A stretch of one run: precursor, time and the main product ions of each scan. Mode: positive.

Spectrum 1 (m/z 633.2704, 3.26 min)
133.065 18
187.073 12
213.120 10
239.106 10
263.105 14
281.114 100
282.120 28
299.131 26
300.130 15
317.139 43

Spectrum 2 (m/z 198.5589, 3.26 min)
101.051 20
107.049 13
127.022 11
149.032 22
151.004 14
155.972 21
166.117 15
178.046 24
187.051 100
196.056 74

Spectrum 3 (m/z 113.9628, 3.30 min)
90.929 9
90.946 17
100.935 11
113.962 100

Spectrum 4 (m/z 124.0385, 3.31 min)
113.961 12
124.039 100

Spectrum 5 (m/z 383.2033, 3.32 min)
157.082 20
180.100 33
191.075 24
199.118 26
279.130 20
319.184 20
347.190 24
381.184 62
381.250 31
383.202 100

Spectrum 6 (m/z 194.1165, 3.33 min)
93.070 16
105.035 18
108.962 15
135.044 35
136.065 18
168.051 16
171.131 15
171.985 18
191.053 15
194.114 100

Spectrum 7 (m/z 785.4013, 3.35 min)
132.083 52
213.124 13
269.156 11
288.135 26
387.206 39
395.178 10
545.291 10
573.285 39
782.354 10
785.402 100

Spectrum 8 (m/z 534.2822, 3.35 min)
84.085 9
86.096 9
156.076 17
175.120 13
184.072 11
213.119 10
490.291 11
531.284 13
532.281 12
534.281 100

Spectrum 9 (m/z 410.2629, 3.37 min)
86.096 19
120.083 25
163.041 20
351.116 20
357.161 23
376.249 20
393.272 38
394.235 20
408.237 38
410.265 100

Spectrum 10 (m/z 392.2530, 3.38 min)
86.097 50
120.082 69
132.084 81
199.177 63
227.174 100
261.157 60
359.267 50
377.283 66
390.226 80
392.248 85

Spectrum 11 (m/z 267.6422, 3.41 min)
84.078 71
136.075 73
156.084 80
161.051 89
162.130 100
170.052 71
178.095 82
181.066 73
206.093 80
259.085 78

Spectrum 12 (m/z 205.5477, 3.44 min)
107.048 12
163.039 19
165.010 11
171.041 17
172.041 12
180.039 19
183.019 10
185.033 23
194.039 65
203.045 100

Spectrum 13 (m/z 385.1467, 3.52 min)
111.044 7
255.074 7
263.103 8
301.178 8
323.098 8
361.092 7
382.338 8
383.159 14
383.203 33
385.144 100

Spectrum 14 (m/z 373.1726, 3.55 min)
137.058 9
153.051 8
169.121 8
204.063 8
261.111 10
327.144 10
365.184 8
371.178 9
371.226 17
373.172 100

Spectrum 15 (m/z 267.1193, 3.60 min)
84.080 15
110.073 10
113.057 10
133.099 10
149.026 11
169.068 10
217.074 11
227.069 13
235.141 19
267.121 100

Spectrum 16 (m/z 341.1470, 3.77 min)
123.119 21
151.103 16
223.034 16
295.148 24
299.077 16
308.666 22
334.161 19
339.171 27
339.217 26
341.150 100

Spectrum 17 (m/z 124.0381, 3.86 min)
123.054 29
124.037 100
124.059 20
124.084 30

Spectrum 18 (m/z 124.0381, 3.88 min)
84.961 5
124.040 100

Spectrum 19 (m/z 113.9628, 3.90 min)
90.945 57
93.021 10
113.961 100

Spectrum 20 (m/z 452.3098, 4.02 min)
110.069 11
124.072 7
142.026 13
147.038 7
156.074 36
435.278 7
436.248 8
437.303 8
450.297 14
452.309 100

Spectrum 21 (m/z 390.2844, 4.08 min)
86.058 9
104.070 37
204.157 7
276.174 11
331.098 7
370.252 8
371.259 11
372.261 7
388.246 9
390.281 100

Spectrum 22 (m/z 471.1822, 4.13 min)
116.071 6
141.085 4
156.077 5
173.131 5
175.147 4
468.306 17
469.185 5
469.235 4
469.303 14
471.183 100

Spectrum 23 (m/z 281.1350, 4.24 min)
110.071 15
189.079 12
211.071 17
213.096 13
216.834 17
230.127 11
250.134 16
250.164 12
271.146 10
281.133 100

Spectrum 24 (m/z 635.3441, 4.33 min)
358.150 24
387.190 100
388.201 32
389.192 20
465.230 27
466.231 24
510.265 26
511.269 20
589.299 25
635.340 53

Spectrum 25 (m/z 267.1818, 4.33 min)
146.061 11
147.082 10
190.095 9
198.175 35
212.171 13
226.168 36
235.174 100
240.165 13
253.113 9
256.207 14

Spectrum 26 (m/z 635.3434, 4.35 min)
213.123 29
333.185 23
359.159 28
387.193 100
464.224 25
511.265 35
589.301 38
632.365 25
633.308 38
635.342 79

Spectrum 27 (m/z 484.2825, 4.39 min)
159.117 12
170.080 10
234.144 11
303.046 16
323.257 9
359.155 27
438.268 14
482.263 20
482.317 12
484.280 100

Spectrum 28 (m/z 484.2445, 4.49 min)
152.068 9
271.140 14
299.137 9
330.160 10
331.164 25
358.153 12
359.159 100
360.166 15
482.229 46
484.242 34

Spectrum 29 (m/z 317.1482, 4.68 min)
147.068 57
156.073 51
183.099 51
228.116 100
229.135 75
257.119 66
289.165 76
315.135 55
315.187 70
317.149 60

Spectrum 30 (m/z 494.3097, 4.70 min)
287.163 44
312.195 51
376.212 100
397.272 67
437.306 69
438.309 40
456.311 40
473.329 79
491.332 47
492.309 82

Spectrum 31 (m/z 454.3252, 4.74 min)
144.102 12
147.115 8
156.075 16
272.144 8
408.322 8
433.752 6
444.283 7
452.238 13
452.312 15
454.326 100

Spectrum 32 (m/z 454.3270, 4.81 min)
145.103 8
156.077 8
168.080 7
408.319 7
420.188 6
435.284 8
452.190 7
452.264 12
452.305 13
454.325 100

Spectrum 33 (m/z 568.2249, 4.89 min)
393.208 30
411.221 61
429.229 51
430.228 18
447.245 41
509.189 19
527.200 86
528.203 19
545.207 100
546.213 28

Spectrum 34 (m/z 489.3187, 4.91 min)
175.147 69
189.128 64
189.163 80
373.272 91
407.295 63
453.294 60
469.329 65
471.313 100
487.335 93
489.326 89

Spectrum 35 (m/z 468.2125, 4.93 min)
105.071 10
150.100 9
185.132 13
197.130 8
299.137 9
371.260 9
408.195 30
453.301 9
465.319 8
468.212 100

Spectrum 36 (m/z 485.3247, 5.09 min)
111.080 40
133.100 32
159.116 34
161.131 31
173.130 64
201.162 53
439.320 39
467.312 100
468.315 33
485.328 65

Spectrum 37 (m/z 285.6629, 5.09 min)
215.118 62
224.125 100
226.941 33
233.127 79
251.139 61
254.146 51
260.146 44
272.153 33
274.158 58
283.161 40

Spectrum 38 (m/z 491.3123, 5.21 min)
173.130 15
255.167 27
407.297 11
425.299 12
453.298 13
471.310 13
473.304 54
474.301 15
489.322 36
491.307 100

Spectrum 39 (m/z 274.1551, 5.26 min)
173.133 61
181.122 78
206.111 100
215.116 77
215.136 55
233.129 63
260.141 60
263.146 93
272.158 92
274.157 84

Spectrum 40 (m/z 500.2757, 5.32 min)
137.043 28
187.153 19
219.136 18
345.151 46
375.191 26
457.288 23
486.292 26
497.313 47
498.340 23
500.275 100

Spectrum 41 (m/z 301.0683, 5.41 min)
81.070 19
137.058 23
163.036 18
245.078 30
256.205 20
273.071 19
293.698 22
299.053 27
299.189 20
301.066 100

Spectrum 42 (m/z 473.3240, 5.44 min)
145.100 35
149.131 46
159.116 29
201.162 37
219.173 42
231.171 29
429.258 30
471.289 40
471.329 29
473.321 100

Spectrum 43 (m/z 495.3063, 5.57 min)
159.114 20
187.149 9
213.160 10
271.182 13
437.297 12
455.313 29
456.325 13
492.324 11
493.332 13
495.311 100

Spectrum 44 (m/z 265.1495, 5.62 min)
160.063 15
196.092 29
206.116 22
215.120 21
224.123 100
232.126 14
233.128 56
242.134 71
254.141 85
263.148 38

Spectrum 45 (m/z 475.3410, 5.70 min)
133.101 44
147.114 44
161.133 52
185.129 48
187.147 78
189.160 42
439.325 67
455.315 64
457.328 68
475.345 100

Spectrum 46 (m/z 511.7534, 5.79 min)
261.027 12
279.036 10
335.030 15
481.086 23
491.243 15
491.736 8
500.245 100
500.747 69
501.754 8
509.319 7

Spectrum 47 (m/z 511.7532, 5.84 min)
104.110 15
173.133 13
189.165 18
219.141 13
231.034 14
484.248 14
500.247 100
500.749 29
509.270 16
509.318 22

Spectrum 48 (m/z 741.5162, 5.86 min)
168.075 9
220.103 6
265.133 4
266.114 4
283.139 100
284.143 12
301.147 15
738.407 4
739.506 5
741.517 29

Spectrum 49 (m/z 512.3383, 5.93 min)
125.100 3
183.112 3
319.232 3
355.260 3
476.321 3
494.327 3
509.307 5
510.279 4
510.373 3
512.334 100

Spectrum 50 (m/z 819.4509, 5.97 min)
184.073 4
205.157 4
269.061 4
299.070 4
343.066 9
361.074 13
362.079 4
776.995 3
815.432 4
819.451 100

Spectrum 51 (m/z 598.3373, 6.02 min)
146.059 5
162.054 45
163.054 5
190.047 19
208.059 100
209.061 13
355.261 5
575.289 6
596.284 8
598.334 17

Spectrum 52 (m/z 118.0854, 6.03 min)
82.677 4
118.085 100

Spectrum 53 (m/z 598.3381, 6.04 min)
146.061 10
162.055 49
190.050 21
208.059 100
209.061 14
355.256 10
547.292 11
575.292 20
596.297 11
598.335 13

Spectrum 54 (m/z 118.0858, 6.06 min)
117.154 12
117.523 5
118.087 100

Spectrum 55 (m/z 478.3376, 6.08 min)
149.093 11
177.162 15
184.067 9
206.101 19
442.314 18
457.327 14
460.330 39
461.319 9
476.339 10
478.340 100

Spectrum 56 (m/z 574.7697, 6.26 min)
95.088 9
145.102 11
227.025 9
425.090 16
481.085 49
482.083 12
554.251 10
563.271 100
563.763 97
564.248 12

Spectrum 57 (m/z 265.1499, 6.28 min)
131.083 25
175.028 55
187.071 28
203.137 25
211.125 28
235.114 30
237.047 25
244.118 100
250.123 28
254.120 54

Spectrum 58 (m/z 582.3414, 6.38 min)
146.059 76
147.063 7
162.056 8
174.054 30
192.064 100
193.069 9
548.258 25
548.755 20
549.267 6
582.340 12

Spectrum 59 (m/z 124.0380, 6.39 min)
123.051 15
123.089 4
124.038 100
124.086 20

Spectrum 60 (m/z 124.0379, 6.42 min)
100.023 6
124.038 100

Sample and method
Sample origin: Mus musculus
Instrument: maXis
Study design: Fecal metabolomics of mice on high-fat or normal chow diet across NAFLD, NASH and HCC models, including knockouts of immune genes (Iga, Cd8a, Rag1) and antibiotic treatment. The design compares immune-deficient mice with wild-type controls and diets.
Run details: material: feces; strain: C57Bl/6; treatment: normal chow diet; extract: ethanol-water (9:1); antibiotics: none; genotype: wild type; method: reverse phase C18, ESI positive, maXis Impact HD; time: 6 months
Data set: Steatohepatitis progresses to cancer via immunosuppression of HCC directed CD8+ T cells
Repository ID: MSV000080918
